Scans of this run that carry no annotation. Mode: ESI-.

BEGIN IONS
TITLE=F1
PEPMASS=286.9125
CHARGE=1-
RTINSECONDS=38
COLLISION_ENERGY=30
148.9879 31
170.6070 32
172.7519 35
182.2649 42
190.3671 31
232.9253 100
END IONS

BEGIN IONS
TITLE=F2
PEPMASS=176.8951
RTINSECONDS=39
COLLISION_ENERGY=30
42.3495 20
48.3998 23
56.5784 25
64.1906 22
71.3104 23
77.2565 22
112.4724 27
176.8957 100
END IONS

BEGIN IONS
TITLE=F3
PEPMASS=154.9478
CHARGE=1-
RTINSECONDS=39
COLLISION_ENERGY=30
44.9229 46
48.0653 39
111.0207 73
154.9482 100
END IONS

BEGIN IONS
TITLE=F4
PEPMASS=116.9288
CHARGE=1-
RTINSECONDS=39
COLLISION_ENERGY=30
73.0297 1
99.9261 2
116.9289 100
END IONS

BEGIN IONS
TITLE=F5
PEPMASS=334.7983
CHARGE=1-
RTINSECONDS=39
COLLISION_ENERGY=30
59.0665 18
139.1475 19
273.2191 17
287.3264 18
334.7979 100
END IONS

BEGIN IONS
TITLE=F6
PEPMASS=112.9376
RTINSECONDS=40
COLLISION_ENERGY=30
44.9983 11
65.0563 3
68.9960 8
95.9527 7
112.9377 100
END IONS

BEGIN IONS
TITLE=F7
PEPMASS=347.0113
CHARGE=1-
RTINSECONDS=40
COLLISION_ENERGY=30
130.9936 17
173.0463 100
202.8243 17
268.8297 15
END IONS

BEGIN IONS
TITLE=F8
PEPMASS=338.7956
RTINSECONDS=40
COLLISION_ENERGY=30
84.7152 26
112.4693 24
143.8068 30
144.4675 28
320.7855 29
338.7977 100
END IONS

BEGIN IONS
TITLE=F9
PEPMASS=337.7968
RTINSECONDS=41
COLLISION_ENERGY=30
276.9789 24
318.8898 51
319.7889 41
337.7986 100
END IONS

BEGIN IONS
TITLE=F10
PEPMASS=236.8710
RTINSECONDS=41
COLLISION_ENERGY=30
84.0976 15
84.8989 16
214.8953 14
236.8712 100
END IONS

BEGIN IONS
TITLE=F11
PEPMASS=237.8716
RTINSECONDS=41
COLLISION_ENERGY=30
79.8944 7
98.0255 14
109.8575 7
237.8717 100
END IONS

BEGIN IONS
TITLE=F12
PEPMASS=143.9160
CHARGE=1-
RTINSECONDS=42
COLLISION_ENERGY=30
65.6601 10
96.4828 12
99.9262 100
109.1156 11
143.9164 24
END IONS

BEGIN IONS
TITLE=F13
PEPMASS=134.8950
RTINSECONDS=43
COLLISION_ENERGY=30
75.0090 3
134.8951 100
END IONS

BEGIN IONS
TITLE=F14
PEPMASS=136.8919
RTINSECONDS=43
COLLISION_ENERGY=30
93.0349 1
99.9267 1
136.8922 100
END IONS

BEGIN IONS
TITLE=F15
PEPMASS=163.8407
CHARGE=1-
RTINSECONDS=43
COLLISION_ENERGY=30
59.0141 1
83.0503 1
115.0408 1
119.0504 1
121.0302 2
133.0495 1
145.0514 1
147.0458 1
163.8407 100
END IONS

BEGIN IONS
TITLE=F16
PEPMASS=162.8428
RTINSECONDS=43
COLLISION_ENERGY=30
43.6412 2
49.3550 2
130.4648 1
159.4333 1
162.8428 100
END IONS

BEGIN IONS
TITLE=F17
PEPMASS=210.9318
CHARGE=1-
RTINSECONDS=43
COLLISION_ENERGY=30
56.6930 53
152.1975 53
174.9544 100
203.7398 49
END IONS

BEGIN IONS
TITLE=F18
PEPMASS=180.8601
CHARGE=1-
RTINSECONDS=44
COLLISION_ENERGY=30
102.5952 2
140.5086 2
140.7869 2
180.8596 100
END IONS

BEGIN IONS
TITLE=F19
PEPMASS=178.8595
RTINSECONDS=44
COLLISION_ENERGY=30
78.0378 4
90.8861 4
158.9410 4
178.8587 100
END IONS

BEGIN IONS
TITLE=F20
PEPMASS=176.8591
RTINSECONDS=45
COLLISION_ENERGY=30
57.9661 6
87.0091 10
156.9438 17
173.0404 6
176.8594 100
END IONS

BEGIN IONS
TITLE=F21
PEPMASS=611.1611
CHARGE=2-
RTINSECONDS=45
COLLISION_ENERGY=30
179.0569 100
296.9017 47
303.0334 46
315.0651 58
323.0988 79
370.2300 43
405.7058 47
485.1572 56
504.0301 46
545.1743 54
560.5093 42
673.1079 58
812.4330 54
971.2900 50
1151.3842 73
END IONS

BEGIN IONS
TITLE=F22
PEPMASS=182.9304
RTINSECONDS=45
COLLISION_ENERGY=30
61.9886 100
138.0563 3
182.9305 85
END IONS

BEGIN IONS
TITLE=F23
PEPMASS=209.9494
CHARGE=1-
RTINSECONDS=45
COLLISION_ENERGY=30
61.9885 100
209.9496 62
END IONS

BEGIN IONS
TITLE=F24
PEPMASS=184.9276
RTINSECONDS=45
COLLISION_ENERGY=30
61.9885 100
82.9065 3
110.9860 6
184.9277 63
END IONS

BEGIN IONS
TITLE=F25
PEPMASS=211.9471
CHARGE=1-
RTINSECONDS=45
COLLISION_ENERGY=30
61.9886 100
63.9929 3
211.9474 44
END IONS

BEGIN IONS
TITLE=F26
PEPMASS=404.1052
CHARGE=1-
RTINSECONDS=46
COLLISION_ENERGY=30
61.9885 100
END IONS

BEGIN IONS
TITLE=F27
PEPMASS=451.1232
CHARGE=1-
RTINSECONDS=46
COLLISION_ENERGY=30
67.5970 91
108.9969 100
141.4150 86
187.2435 81
190.4390 87
END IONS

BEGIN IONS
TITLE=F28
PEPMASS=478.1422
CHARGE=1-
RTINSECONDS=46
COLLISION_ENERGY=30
55.5842 3
61.9886 100
62.8420 3
81.9706 2
96.8152 3
156.3839 3
216.9132 3
END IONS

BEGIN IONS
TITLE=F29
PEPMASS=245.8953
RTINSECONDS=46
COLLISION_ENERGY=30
61.9885 100
190.9154 3
199.9022 52
200.9043 2
245.8950 16
END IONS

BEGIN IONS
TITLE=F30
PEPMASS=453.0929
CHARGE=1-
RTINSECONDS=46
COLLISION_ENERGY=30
110.9761 100
END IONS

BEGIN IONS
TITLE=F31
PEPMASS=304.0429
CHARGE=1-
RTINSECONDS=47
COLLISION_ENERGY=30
62.9494 55
66.9985 50
111.0206 100
238.8262 54
241.0476 85
END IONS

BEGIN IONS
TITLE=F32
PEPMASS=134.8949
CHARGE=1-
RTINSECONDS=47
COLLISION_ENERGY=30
134.8595 1
134.8681 1
134.8951 100
134.9223 1
134.9396 1
END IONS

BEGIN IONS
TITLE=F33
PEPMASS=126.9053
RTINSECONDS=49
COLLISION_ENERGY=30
41.9987 2
47.5859 1
47.8844 1
48.1644 1
69.1634 1
91.1957 2
126.9054 100
END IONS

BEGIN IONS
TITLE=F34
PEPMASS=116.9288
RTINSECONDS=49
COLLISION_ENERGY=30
59.0139 9
71.0504 14
73.0298 5
99.9261 2
116.9289 100
END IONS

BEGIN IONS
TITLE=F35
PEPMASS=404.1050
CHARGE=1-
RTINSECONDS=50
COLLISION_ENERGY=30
61.9885 100
END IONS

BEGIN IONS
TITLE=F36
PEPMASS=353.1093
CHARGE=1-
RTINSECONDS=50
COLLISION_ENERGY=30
51.1459 39
54.8618 36
63.1364 38
71.5552 41
127.9646 37
157.2548 37
173.0459 100
211.2845 44
326.6172 39
END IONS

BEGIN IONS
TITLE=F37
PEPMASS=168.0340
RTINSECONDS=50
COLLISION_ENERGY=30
46.7084 8
56.6151 9
75.5198 7
84.8023 9
96.9603 49
135.8343 8
146.6339 9
168.0340 100
END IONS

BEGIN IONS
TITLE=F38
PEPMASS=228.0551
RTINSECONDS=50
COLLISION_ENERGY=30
107.9406 16
124.8481 13
168.0338 100
217.0751 12
END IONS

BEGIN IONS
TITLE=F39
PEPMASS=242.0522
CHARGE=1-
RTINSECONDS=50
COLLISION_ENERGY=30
50.1890 44
53.1790 48
61.9887 100
67.6942 44
98.5594 43
110.4730 41
153.0315 90
235.8682 48
END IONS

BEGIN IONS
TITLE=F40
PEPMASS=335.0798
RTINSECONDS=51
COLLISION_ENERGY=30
87.0091 76
157.0322 35
173.0271 51
187.0428 62
205.0316 45
245.0495 88
247.0625 54
263.2067 48
335.0800 100
END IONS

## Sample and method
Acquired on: Thermo Orbitrap Exploris 120
Sample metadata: treatment: thermophilic isolate inoculated, 55 C for 48 hours; material: sterilized milk culture; strain: isolate CR2; method: negative ion mode; group: thermophile; chromatography: Reversed phase; ACQUITY UPLC HSS T3 (150 x 2.1mm,1.8um)
Project: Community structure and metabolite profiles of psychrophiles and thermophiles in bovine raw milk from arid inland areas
